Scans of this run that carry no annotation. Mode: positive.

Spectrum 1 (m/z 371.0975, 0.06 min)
91.0568 ... 12 | 111.0433 ... 3 | 129.0535 ... 2 | 149.0437 ... 6 | 266.9961 ... 6
267.9825 ... 3 | 268.2630 ... 3 | 268.9761 ... 6 | 281.0511 ... 3 | 285.0077 ... 100
299.0608 ... 6 | 328.0794 ... 2 | 343.2557 ... 3 | 355.0672 ... 42

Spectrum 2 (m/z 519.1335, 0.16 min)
280.9660 ... 13 | 341.2923 ... 12 | 377.2913 ... 13 | 421.0325 ... 20 | 433.9315 ... 22
457.1189 ... 12 | 459.1609 ... 35 | 473.3708 ... 11 | 475.2853 ... 30 | 477.9606 ... 15
483.3614 ... 14 | 484.2731 ... 12 | 500.3998 ... 59 | 501.3375 ... 100 | 502.1895 ... 23
503.1256 ... 36 | 507.3609 ... 28 | 510.2177 ... 16

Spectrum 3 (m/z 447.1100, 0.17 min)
119.0846 ... 36 | 120.0883 ... 10 | 135.0793 ... 15 | 149.0439 ... 31 | 151.0406 ... 11
158.9630 ... 8 | 167.0539 ... 11 | 174.9365 ... 6 | 187.0950 ... 12 | 225.0452 ... 8
241.1030 ... 10 | 261.0715 ... 46 | 341.0144 ... 6 | 343.0136 ... 44 | 359.0268 ... 13
360.0278 ... 15 | 361.0235 ... 100 | 389.1159 ... 8

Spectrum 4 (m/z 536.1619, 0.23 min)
149.0438 ... 44 | 167.0542 ... 14 | 184.0720 ... 2 | 221.0826 ... 11 | 223.0620 ... 8
225.0416 ... 3 | 239.0932 ... 6 | 281.0492 ... 68 | 299.0596 ... 100 | 326.9637 ... 4
341.0157 ... 7 | 344.9738 ... 25 | 355.0657 ... 2 | 359.0258 ... 15 | 415.0334 ... 36
520.9149 ... 2

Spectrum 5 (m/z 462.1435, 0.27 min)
355.1969 ... 3 | 363.9369 ... 2 | 371.7871 ... 3 | 402.1634 ... 3 | 409.2736 ... 2
417.0157 ... 3 | 418.1185 ... 6 | 427.2948 ... 3 | 444.0281 ... 23 | 445.1164 ... 100
453.1758 ... 3 | 453.9436 ... 3 | 455.5258 ... 3

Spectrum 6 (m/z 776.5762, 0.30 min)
392.3329 ... 15 | 517.4209 ... 9 | 577.5125 ... 31 | 591.6017 ... 100 | 662.2925 ... 9
713.7966 ... 9 | 715.8207 ... 15 | 717.2562 ... 10 | 723.4104 ... 10 | 730.4738 ... 9
732.4310 ... 20 | 740.5446 ... 9 | 741.2479 ... 22 | 755.3925 ... 13 | 756.4261 ... 14
757.9547 ... 33 | 758.6097 ... 47 | 759.3282 ... 50

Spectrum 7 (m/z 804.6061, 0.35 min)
605.5131 ... 100 | 606.1682 ... 9 | 619.5477 ... 52 | 620.7289 ... 7 | 706.6403 ... 10
730.2571 ... 7 | 745.5751 ... 10 | 756.1440 ... 6 | 759.6749 ... 10 | 761.3223 ... 7
768.4761 ... 8 | 775.1241 ... 6 | 780.2068 ... 7 | 786.4225 ... 54 | 787.6226 ... 29
795.1456 ... 9 | 796.4955 ... 7 | 798.4769 ... 8

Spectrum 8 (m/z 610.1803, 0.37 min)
149.0440 ... 12 | 167.0544 ... 4 | 221.0829 ... 25 | 225.0420 ... 2 | 239.0935 ... 14
266.9977 ... 2 | 281.0495 ... 13 | 285.0078 ... 33 | 299.0598 ... 19 | 344.9739 ... 5
355.0675 ... 100 | 400.9821 ... 10 | 415.0336 ... 7 | 418.9921 ... 7

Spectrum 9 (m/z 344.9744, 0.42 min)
185.0047 ... 5 | 199.0486 ... 5 | 213.0677 ... 9 | 217.1261 ... 3 | 231.1292 ... 5
233.0514 ... 3 | 245.0790 ... 4 | 283.1626 ... 4 | 285.1579 ... 4 | 299.1243 ... 7
300.1855 ... 4 | 301.0822 ... 6 | 309.1072 ... 7 | 317.0741 ... 5 | 326.1746 ... 19
327.1323 ... 100 | 328.1058 ... 12 | 329.0024 ... 4

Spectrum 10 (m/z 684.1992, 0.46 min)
133.0848 ... 8 | 149.0434 ... 15 | 167.0543 ... 9 | 191.1448 ... 5 | 215.1251 ... 5
221.0825 ... 30 | 225.0413 ... 24 | 239.0925 ... 11 | 281.0491 ... 12 | 285.0069 ... 19
299.0592 ... 10 | 341.0152 ... 52 | 355.0668 ... 44 | 359.0258 ... 100 | 400.9797 ... 10
418.9940 ... 5 | 429.0851 ... 25 | 570.3920 ... 5

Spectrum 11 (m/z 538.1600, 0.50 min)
281.0300 ... 6 | 282.9983 ... 6 | 353.2092 ... 5 | 476.2017 ... 5 | 493.2071 ... 6
494.1882 ... 12 | 501.2964 ... 6 | 502.2885 ... 12 | 503.1880 ... 10 | 505.1000 ... 19
516.1254 ... 5 | 519.2604 ... 40 | 520.2742 ... 85 | 521.1749 ... 100 | 526.5500 ... 15
528.5931 ... 16 | 529.4648 ... 31 | 532.0243 ... 6

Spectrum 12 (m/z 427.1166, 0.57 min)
185.1599 ... 6 | 299.1432 ... 4 | 313.1258 ... 11 | 314.0626 ... 3 | 327.2816 ... 6
365.1490 ... 6 | 367.1599 ... 6 | 381.2288 ... 5 | 383.1659 ... 11 | 385.2747 ... 3
391.2189 ... 9 | 399.1998 ... 5 | 404.9099 ... 3 | 408.2460 ... 13 | 409.2233 ... 100
410.1450 ... 26 | 417.9108 ... 14 | 418.7666 ... 8

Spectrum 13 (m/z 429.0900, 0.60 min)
208.9016 ... 5 | 227.1467 ... 4 | 241.0723 ... 3 | 279.1363 ... 5 | 318.8804 ... 47
340.9768 ... 100 | 342.1531 ... 3 | 359.0869 ... 5 | 367.1385 ... 3 | 369.1845 ... 4
383.2896 ... 4 | 385.1284 ... 6 | 393.2671 ... 7 | 401.2314 ... 3 | 410.2263 ... 15
411.1825 ... 83 | 412.1198 ... 14 | 420.3724 ... 8

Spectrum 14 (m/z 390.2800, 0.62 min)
327.0301 ... 6 | 327.9758 ... 5 | 330.0844 ... 13 | 337.3096 ... 5 | 345.2104 ... 5
346.1169 ... 15 | 347.1293 ... 10 | 354.2297 ... 11 | 355.2079 ... 11 | 362.1283 ... 7
367.8963 ... 6 | 371.2059 ... 6 | 372.1775 ... 100 | 373.1403 ... 73 | 374.0620 ... 7
380.9869 ... 21 | 381.8675 ... 15 | 390.2815 ... 12

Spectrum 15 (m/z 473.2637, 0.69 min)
373.2321 ... 4 | 375.2606 ... 4 | 399.1126 ... 4 | 411.1985 ... 4 | 412.9986 ... 12
413.9771 ... 5 | 415.2110 ... 5 | 416.2551 ... 7 | 417.3229 ... 8 | 429.2249 ... 10
431.1450 ... 15 | 437.2581 ... 9 | 438.2837 ... 7 | 451.0576 ... 8 | 455.2078 ... 100
456.2021 ... 41 | 464.0563 ... 25 | 464.9862 ... 5

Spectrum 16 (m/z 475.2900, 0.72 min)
363.1402 ... 13 | 371.3319 ... 3 | 415.1972 ... 13 | 416.1736 ... 52 | 417.0312 ... 3
419.2343 ... 100 | 420.1229 ... 3 | 429.4080 ... 3 | 431.1818 ... 8 | 433.3165 ... 2
439.1927 ... 7 | 440.1994 ... 4 | 447.2880 ... 2 | 456.4294 ... 3 | 457.2419 ... 48
458.1751 ... 18 | 466.1278 ... 12 | 466.9294 ... 6

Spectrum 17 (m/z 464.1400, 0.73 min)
123.0541 ... 54 | 199.1790 ... 23 | 244.0965 ... 27 | 254.8604 ... 26 | 255.2351 ... 27
404.9352 ... 100 | 422.9573 ... 39 | 446.0020 ... 43 | 447.0574 ... 26

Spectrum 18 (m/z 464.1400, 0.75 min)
197.0130 ... 6 | 339.4201 ... 4 | 374.1204 ... 5 | 402.2816 ... 7 | 404.1544 ... 10
415.8316 ... 5 | 420.2995 ... 14 | 421.2685 ... 5 | 428.3510 ... 9 | 429.2947 ... 10
436.1867 ... 5 | 445.4182 ... 13 | 446.2540 ... 100 | 447.1192 ... 75 | 453.0777 ... 5
455.2499 ... 11 | 455.9546 ... 14 | 456.8763 ... 5

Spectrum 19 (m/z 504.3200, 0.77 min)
107.8956 ... 9 | 281.0066 ... 13 | 281.9930 ... 13 | 363.3346 ... 11 | 373.2459 ... 26
415.1985 ... 13 | 416.0237 ... 16 | 442.1140 ... 14 | 445.3495 ... 11 | 448.3526 ... 9
460.1663 ... 18 | 468.3200 ... 8 | 469.2062 ... 44 | 486.2489 ... 73 | 487.2020 ... 100
490.2433 ... 8 | 492.7311 ... 20 | 495.3791 ... 81

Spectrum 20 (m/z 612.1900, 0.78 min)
133.0849 ... 8 | 149.0438 ... 17 | 221.0827 ... 30 | 222.0848 ... 7 | 223.0786 ... 12
239.0940 ... 14 | 281.0502 ... 15 | 285.0077 ... 34 | 286.0085 ... 13 | 287.0047 ... 25
299.0594 ... 17 | 300.0612 ... 13 | 301.0586 ... 13 | 355.0670 ... 71 | 356.0678 ... 41
357.0647 ... 100 | 402.9818 ... 12 | 417.0337 ... 9

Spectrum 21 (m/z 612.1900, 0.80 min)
221.0502 ... 5 | 281.0300 ... 6 | 282.9924 ... 6 | 309.1108 ... 5 | 355.0397 ... 48
356.0461 ... 35 | 357.0211 ... 100 | 373.0740 ... 7 | 550.1791 ... 4 | 576.2587 ... 5
577.4037 ... 7 | 579.1033 ... 11 | 586.3181 ... 4 | 593.6891 ... 10 | 594.4175 ... 26
595.3466 ... 26 | 600.8063 ... 68 | 603.5615 ... 6

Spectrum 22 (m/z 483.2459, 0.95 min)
171.1119 ... 6 | 199.1949 ... 9 | 213.1864 ... 5 | 227.0688 ... 24 | 295.2531 ... 6
341.3717 ... 7 | 415.2374 ... 68 | 422.3662 ... 6 | 423.2703 ... 9 | 439.2158 ... 11
440.0601 ... 7 | 447.2767 ... 11 | 448.2698 ... 8 | 455.2849 ... 6 | 465.1135 ... 100
466.3123 ... 36 | 474.1234 ... 16 | 475.0196 ... 9

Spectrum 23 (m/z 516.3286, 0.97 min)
396.9413 ... 10 | 428.3077 ... 8 | 439.2272 ... 7 | 454.4359 ... 9 | 455.3059 ... 8
456.2726 ... 9 | 459.3362 ... 9 | 460.3394 ... 11 | 472.3505 ... 9 | 473.3334 ... 11
481.2019 ... 15 | 494.7386 ... 19 | 498.2901 ... 100 | 499.2287 ... 93 | 500.2420 ... 9
504.8740 ... 8 | 507.0715 ... 33 | 508.0810 ... 14

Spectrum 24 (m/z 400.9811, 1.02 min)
171.1419 ... 6 | 183.1898 ... 7 | 201.2425 ... 12 | 255.1045 ... 9 | 297.2956 ... 7
299.1672 ... 16 | 300.2362 ... 40 | 301.1490 ... 15 | 329.2115 ... 28 | 341.2717 ... 10
355.2076 ... 8 | 365.2812 ... 12 | 382.3472 ... 30 | 383.1821 ... 100 | 384.1700 ... 18
385.9515 ... 22 | 391.4384 ... 7 | 392.3040 ... 12

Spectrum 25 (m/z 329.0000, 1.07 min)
97.1036 ... 4 | 149.0788 ... 4 | 174.9824 ... 11 | 177.0685 ... 6 | 185.0735 ... 3
215.1056 ... 7 | 229.1264 ... 8 | 250.9608 ... 43 | 252.0114 ... 3 | 252.9658 ... 100
255.1692 ... 5 | 269.1850 ... 4 | 273.0959 ... 3 | 283.1219 ... 4 | 285.0340 ... 3
310.1342 ... 5 | 311.2180 ... 81 | 312.1148 ... 6

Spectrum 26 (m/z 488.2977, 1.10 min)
397.2172 ... 10 | 400.9777 ... 14 | 414.1964 ... 8 | 415.2535 ... 100 | 428.3578 ... 9
429.2990 ... 12 | 431.2096 ... 9 | 444.1904 ... 22 | 445.1901 ... 11 | 446.1329 ... 11
452.2890 ... 13 | 453.1711 ... 29 | 465.4686 ... 12 | 470.1966 ... 60 | 471.2493 ... 84
472.1086 ... 11 | 478.5132 ... 8 | 479.3123 ... 15

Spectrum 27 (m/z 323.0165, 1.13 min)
98.9834 ... 2 | 175.0014 ... 1 | 251.0317 ... 3 | 295.0220 ... 4 | 304.0218 ... 12
305.0252 ... 5 | 305.1714 ... 1 | 323.0159 ... 100

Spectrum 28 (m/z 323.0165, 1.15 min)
209.0212 ... 8 | 210.8312 ... 28 | 212.9161 ... 9 | 247.1984 ... 6 | 253.1702 ... 6
263.2425 ... 12 | 267.0924 ... 9 | 277.0480 ... 11 | 278.3047 ... 7 | 279.1762 ... 8
287.1970 ... 13 | 288.0368 ... 16 | 291.3121 ... 6 | 294.8976 ... 10 | 304.1932 ... 19
305.1299 ... 100 | 306.0341 ... 23 | 313.7339 ... 7

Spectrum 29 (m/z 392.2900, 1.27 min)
113.1333 ... 21 | 114.1188 ... 11 | 149.0226 ... 68 | 149.9905 ... 28 | 167.0557 ... 19
262.0576 ... 31 | 279.1670 ... 37 | 280.0994 ... 66 | 318.2682 ... 10 | 320.3901 ... 12
331.2124 ... 16 | 347.1941 ... 11 | 348.0638 ... 32 | 350.0678 ... 11 | 357.2466 ... 20
374.1624 ... 100 | 375.1670 ... 52 | 383.2350 ... 19

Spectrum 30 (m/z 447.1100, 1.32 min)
141.1776 ... 5 | 289.0895 ... 4 | 307.0799 ... 3 | 327.3131 ... 2 | 342.9606 ... 8
391.2666 ... 4 | 403.1953 ... 8 | 411.2972 ... 4 | 412.1549 ... 3 | 416.2923 ... 7
418.7251 ... 3 | 428.5000 ... 6 | 429.1347 ... 23 | 430.0755 ... 10 | 431.0535 ... 100
432.0941 ... 2 | 437.9787 ... 8 | 439.5181 ... 2

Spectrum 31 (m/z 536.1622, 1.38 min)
149.0439 ... 44 | 167.0542 ... 13 | 221.0828 ... 10 | 223.0622 ... 9 | 225.0421 ... 4
239.0934 ... 6 | 281.0493 ... 71 | 299.0598 ... 100 | 326.9641 ... 4 | 341.0158 ... 7
344.9738 ... 25 | 359.0259 ... 14 | 415.0335 ... 34 | 520.9152 ... 7

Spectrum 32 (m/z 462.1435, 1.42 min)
345.2923 ... 2 | 355.3077 ... 2 | 400.1762 ... 4 | 404.8157 ... 2 | 417.4014 ... 5
418.2989 ... 2 | 426.3579 ... 4 | 427.3080 ... 3 | 431.2594 ... 2 | 440.6691 ... 3
444.2329 ... 33 | 445.1161 ... 100 | 452.9707 ... 8

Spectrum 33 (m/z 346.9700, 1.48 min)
108.0437 ... 100 | 109.0474 ... 3 | 109.0579 ... 3 | 128.1613 ... 3 | 215.1857 ... 3
239.0795 ... 4 | 254.0430 ... 7 | 269.9767 ... 5 | 276.9636 ... 4 | 311.0375 ... 6
314.7855 ... 4 | 329.0495 ... 30

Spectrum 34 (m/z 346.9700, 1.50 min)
108.0296 ... 17 | 234.1473 ... 4 | 238.9757 ... 5 | 259.1396 ... 3 | 267.0786 ... 4
285.0663 ... 8 | 287.2083 ... 9 | 301.2080 ... 7 | 303.2036 ... 5 | 305.3473 ... 6
311.3850 ... 8 | 312.7128 ... 3 | 315.2612 ... 4 | 328.1127 ... 7 | 329.0868 ... 100
330.0501 ... 8 | 331.0061 ... 3 | 338.3073 ... 4

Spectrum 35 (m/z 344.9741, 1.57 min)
121.0618 ... 3 | 233.1409 ... 5 | 255.1210 ... 2 | 273.2465 ... 2 | 281.3347 ... 2
282.7580 ... 2 | 285.1694 ... 4 | 288.2535 ... 3 | 289.2361 ... 3 | 298.3497 ... 3
299.2131 ... 3 | 301.2172 ... 4 | 313.2868 ... 5 | 315.0240 ... 3 | 326.3260 ... 17
327.1371 ... 100 | 328.1245 ... 10 | 328.9522 ... 15

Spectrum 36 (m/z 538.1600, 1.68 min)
281.0234 ... 9 | 282.1125 ... 4 | 283.0425 ... 11 | 339.3351 ... 3 | 353.2459 ... 2
433.2160 ... 3 | 505.1888 ... 33 | 519.4589 ... 4 | 520.2624 ... 22 | 521.1504 ... 100
522.0522 ... 3 | 529.2914 ... 3

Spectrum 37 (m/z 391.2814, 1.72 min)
113.0424 ... 34 | 148.9436 ... 74 | 166.9404 ... 14 | 195.0860 ... 2 | 237.2170 ... 2
261.0109 ... 36 | 279.0796 ... 100 | 327.9479 ... 3 | 331.1625 ... 3 | 334.6695 ... 3
345.2024 ... 4 | 347.2124 ... 5 | 373.1725 ... 24 | 374.2356 ... 12 | 381.8985 ... 5
382.8435 ... 3 | 391.2771 ... 8

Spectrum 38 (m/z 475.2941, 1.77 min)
363.1600 ... 12 | 415.2249 ... 4 | 416.2126 ... 29 | 419.2245 ... 100 | 420.3247 ... 2
457.2702 ... 15 | 458.2955 ... 5 | 459.1376 ... 2 | 466.1451 ... 5

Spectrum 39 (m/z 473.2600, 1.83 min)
121.0525 ... 6 | 375.3091 ... 7 | 399.2385 ... 6 | 413.0922 ... 46 | 415.2840 ... 9
416.2840 ... 15 | 417.3289 ... 10 | 428.1572 ... 7 | 429.2477 ... 14 | 431.1910 ... 31
437.1599 ... 6 | 445.3364 ... 8 | 451.0642 ... 8 | 455.2084 ... 100 | 456.1792 ... 44
457.3862 ... 6 | 458.4323 ... 9 | 464.4646 ... 11

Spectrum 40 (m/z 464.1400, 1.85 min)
339.4160 ... 5 | 371.6863 ... 5 | 389.2341 ... 5 | 392.0927 ... 5 | 403.2007 ... 7
404.1105 ... 7 | 405.0850 ... 8 | 420.3272 ... 6 | 428.2888 ... 11 | 429.2967 ... 12
431.1126 ... 5 | 434.2165 ... 5 | 436.2155 ... 6 | 441.8398 ... 7 | 446.1734 ... 75
447.1358 ... 100 | 454.9467 ... 16 | 455.7611 ... 5

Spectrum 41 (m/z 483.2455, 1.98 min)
171.1116 ... 5 | 199.1138 ... 8 | 227.0555 ... 13 | 295.0422 ... 4 | 385.2250 ... 4
409.3877 ... 4 | 415.1732 ... 87 | 423.2081 ... 8 | 426.5033 ... 3 | 437.2419 ... 4
439.2335 ... 7 | 441.3456 ... 4 | 447.0239 ... 9 | 448.3040 ... 7 | 465.0700 ... 100
466.1266 ... 37 | 473.4663 ... 8 | 474.5202 ... 19

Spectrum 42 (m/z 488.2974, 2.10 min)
277.1703 ... 5 | 355.2104 ... 6 | 372.0060 ... 7 | 375.1394 ... 5 | 396.9209 ... 7
401.0482 ... 15 | 411.1372 ... 6 | 415.1912 ... 100 | 428.3036 ... 5 | 429.1259 ... 9
431.2575 ... 5 | 434.1268 ... 5 | 444.2269 ... 12 | 453.2342 ... 12 | 470.2069 ... 53
471.2359 ... 60 | 472.0526 ... 10 | 479.9384 ... 26

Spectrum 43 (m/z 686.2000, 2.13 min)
221.0081 ... 5 | 340.9895 ... 13 | 343.0356 ... 13 | 355.0919 ... 14 | 356.1113 ... 10
357.0951 ... 17 | 429.0820 ... 52 | 430.0471 ... 40 | 431.0817 ... 100 | 447.1406 ... 4
501.3957 ... 5 | 588.4343 ... 7 | 642.4142 ... 6 | 660.0376 ... 8 | 668.1608 ... 22
669.2709 ... 18 | 670.2631 ... 9 | 674.4316 ... 41

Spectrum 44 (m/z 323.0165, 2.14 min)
98.9837 ... 1 | 175.0016 ... 1 | 251.0316 ... 2 | 295.0221 ... 4 | 304.0225 ... 11
305.0251 ... 4 | 305.1692 ... 1 | 323.0163 ... 100

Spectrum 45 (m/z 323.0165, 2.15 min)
111.1512 ... 4 | 151.1713 ... 6 | 177.0937 ... 5 | 211.0135 ... 7 | 224.9977 ... 4
227.0447 ... 5 | 235.1261 ... 8 | 263.1417 ... 3 | 267.0667 ... 10 | 277.1370 ... 5
279.1764 ... 8 | 287.0549 ... 7 | 288.0188 ... 14 | 295.1382 ... 9 | 304.1731 ... 14
305.1558 ... 100 | 306.1210 ... 31 | 314.1865 ... 5

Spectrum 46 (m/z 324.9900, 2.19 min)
165.0867 ... 74 | 211.1297 ... 52 | 232.2607 ... 41 | 245.8073 ... 33 | 262.8382 ... 29
267.8195 ... 35 | 269.1280 ... 100 | 269.3174 ... 39 | 297.0098 ... 79 | 309.9645 ... 54
313.0039 ... 67

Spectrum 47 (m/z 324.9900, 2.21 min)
149.0874 ... 5 | 171.1388 ... 5 | 213.0005 ... 6 | 255.1672 ... 14 | 265.1582 ... 7
269.1217 ... 15 | 272.2398 ... 5 | 279.0550 ... 19 | 280.2543 ... 7 | 281.1856 ... 7
283.1372 ... 6 | 289.2055 ... 9 | 290.1453 ... 5 | 293.0791 ... 7 | 297.0579 ... 6
306.2792 ... 13 | 307.1665 ... 100 | 308.1685 ... 25

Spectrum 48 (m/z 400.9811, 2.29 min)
169.0337 ... 1 | 254.7375 ... 1 | 260.9742 ... 1 | 283.2606 ... 1 | 304.2459 ... 1
311.2916 ... 1 | 311.3782 ... 1 | 371.6903 ... 1 | 384.9518 ... 2 | 385.9570 ... 1
400.9816 ... 100

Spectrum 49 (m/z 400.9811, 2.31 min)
299.0338 ... 26 | 300.2185 ... 41 | 301.2480 ... 11 | 311.2800 ... 13 | 325.0878 ... 7
327.4069 ... 9 | 329.2677 ... 15 | 340.9005 ... 9 | 356.9784 ... 22 | 359.1461 ... 6
365.4211 ... 19 | 373.3678 ... 8 | 378.4267 ... 7 | 383.2439 ... 100 | 384.2130 ... 20
385.9550 ... 35 | 392.3992 ... 20 | 393.9007 ... 8

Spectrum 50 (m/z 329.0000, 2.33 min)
175.0247 ... 6 | 176.9370 ... 6 | 250.9760 ... 50 | 252.0311 ... 2 | 252.9548 ... 100
269.1413 ... 3 | 273.0313 ... 3 | 283.1885 ... 3 | 285.1363 ... 3 | 310.2281 ... 6
311.2148 ... 36 | 312.1402 ... 3

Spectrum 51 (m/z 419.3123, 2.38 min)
127.0790 ... 31 | 148.9753 ... 6 | 275.1175 ... 45 | 293.1075 ... 23 | 313.2908 ... 4
345.1613 ... 9 | 356.9125 ... 5 | 358.2827 ... 8 | 363.1635 ... 100 | 373.2979 ... 9
375.2394 ... 10 | 383.2770 ... 17 | 384.1785 ... 8 | 401.1010 ... 93 | 402.1201 ... 73
402.9954 ... 20 | 409.9444 ... 11 | 410.8261 ... 20

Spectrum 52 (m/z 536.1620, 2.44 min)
149.0438 ... 42 | 167.0542 ... 12 | 221.0828 ... 11 | 223.0620 ... 9 | 225.0400 ... 3
239.0931 ... 4 | 281.0492 ... 64 | 299.0596 ... 100 | 326.9637 ... 3 | 341.0149 ... 7
344.9738 ... 26 | 359.0256 ... 14 | 415.0333 ... 35 | 520.9139 ... 10

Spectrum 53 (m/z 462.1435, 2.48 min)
417.2747 ... 4 | 418.2592 ... 4 | 419.9662 ... 2 | 427.2440 ... 3 | 444.0691 ... 26
445.1160 ... 100 | 453.2153 ... 9 | 453.8788 ... 3

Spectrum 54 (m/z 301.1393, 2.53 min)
171.1080 ... 15 | 173.1211 ... 11 | 227.1904 ... 48 | 229.0195 ... 13 | 239.2464 ... 13
240.2459 ... 28 | 241.0605 ... 9 | 244.0502 ... 9 | 245.1583 ... 27 | 255.2025 ... 18
257.1286 ... 13 | 259.1702 ... 9 | 265.2319 ... 20 | 268.8441 ... 8 | 273.1050 ... 10
283.1372 ... 100 | 284.1250 ... 23 | 285.0564 ... 8

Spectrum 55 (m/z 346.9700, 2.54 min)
108.0437 ... 100 | 118.1039 ... 4 | 196.9606 ... 4 | 203.1620 ... 4 | 204.2464 ... 4
219.9792 ... 5 | 254.0426 ... 8 | 269.9746 ... 9 | 305.9864 ... 4 | 311.0399 ... 6
329.0487 ... 34

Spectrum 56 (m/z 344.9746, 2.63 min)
217.0961 ... 3 | 233.0890 ... 7 | 283.2896 ... 5 | 284.2703 ... 3 | 288.2693 ... 3
301.1235 ... 4 | 309.1291 ... 4 | 313.1836 ... 8 | 315.2631 ... 5 | 317.2338 ... 4
326.1554 ... 12 | 327.1089 ... 100 | 327.9351 ... 20 | 328.9897 ... 14

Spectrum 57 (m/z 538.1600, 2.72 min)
149.0437 ... 38 | 281.0497 ... 37 | 282.0502 ... 14 | 283.0470 ... 38 | 299.0596 ... 51
300.0611 ... 21 | 301.0568 ... 60 | 346.9693 ... 15 | 417.0314 ... 32 | 460.9474 ... 15
491.0831 ... 45 | 492.0815 ... 26 | 502.0520 ... 100 | 509.0944 ... 30 | 510.0966 ... 21
520.0738 ... 32 | 521.9172 ... 28 | 522.9136 ... 20

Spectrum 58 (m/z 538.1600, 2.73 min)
281.0247 ... 7 | 282.0631 ... 3 | 283.0376 ... 9 | 339.2582 ... 3 | 353.3369 ... 3
433.1761 ... 3 | 494.2124 ... 3 | 502.0988 ... 4 | 505.0953 ... 31 | 519.1683 ... 9
520.1277 ... 68 | 521.1183 ... 100 | 522.0449 ... 3

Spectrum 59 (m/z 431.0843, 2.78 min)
208.8651 ... 2 | 318.8983 ... 12 | 320.9026 ... 24 | 343.0049 ... 7 | 413.0578 ... 100
414.1042 ... 3

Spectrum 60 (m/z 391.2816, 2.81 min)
113.0985 ... 36 | 148.9796 ... 69 | 149.8071 ... 3 | 166.9880 ... 18 | 247.2123 ... 3
261.1133 ... 22 | 275.2096 ... 2 | 277.1704 ... 2 | 279.1380 ... 100 | 345.2596 ... 3
347.1831 ... 4 | 348.1768 ... 2 | 349.1968 ... 2 | 355.3478 ... 4 | 373.1926 ... 16
374.2164 ... 14

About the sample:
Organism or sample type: Homo sapiens
Instrument: LTQ Orbitrap Velos
Preparation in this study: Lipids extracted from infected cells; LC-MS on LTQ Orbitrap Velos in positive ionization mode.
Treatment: icSARS-CoV delta ORF6 mutant infection
Time: 0 h post-infection
Material: cells
Strain: 2B4
Dose: MOI 5
Method: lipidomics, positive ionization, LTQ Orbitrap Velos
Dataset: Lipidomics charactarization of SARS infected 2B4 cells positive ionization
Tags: proteomics
